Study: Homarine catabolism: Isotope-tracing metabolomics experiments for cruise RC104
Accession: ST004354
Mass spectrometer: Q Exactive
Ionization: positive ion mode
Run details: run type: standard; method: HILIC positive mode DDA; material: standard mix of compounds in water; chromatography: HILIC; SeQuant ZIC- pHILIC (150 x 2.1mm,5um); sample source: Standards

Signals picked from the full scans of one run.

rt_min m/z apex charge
1.54 223.0964 3.8e4 -
1.56 149.0233 9.3e4 -
1.56 177.0546 3.9e4 1
1.81 156.1383 1.3e5 -
1.91 163.1328 1.3e5 -
1.91 560.2627 5.0e4 -
1.93 498.2882 1.8e5 1
1.93 538.2806 1.6e5 1
1.93 606.4145 1.2e5 1
1.93 480.2777 1.2e5 1
1.93 257.1527 5.3e4 -
1.93 84.0579 4.6e4 -
1.93 350.1807 4.4e4 1
1.93 91.0547 3.7e4 -
1.96 533.3253 3.7e6 1
1.96 516.2989 3.0e5 1
1.96 462.2670 1.6e5 1
1.96 561.3567 1.4e5 1
1.96 520.3549 4.0e4 1
2.33 128.9536 1.0e5 -
2.33 107.9671 4.3e4 -
2.35 261.1208 3.7e4 -
2.38 204.0866 4.8e5 -
2.38 249.1443 1.5e5 -
2.38 336.1285 1.5e5 1
2.38 186.0760 9.9e4 -
2.38 318.1180 7.8e4 1
2.38 381.1864 7.3e4 1
2.38 151.0964 4.2e4 -
2.38 168.1229 3.4e4 -
2.40 268.1051 3.8e4 -
2.42 164.0930 3.8e5 1
2.42 190.0709 2.9e5 1
2.42 158.0447 8.7e4 -
2.42 235.1287 7.3e4 -
2.42 115.0392 4.1e4 -
2.42 212.0529 3.6e4 -
2.45 146.0811 4.4e5 1
2.45 190.0450 1.0e5 -
2.45 76.0399 7.3e4 -
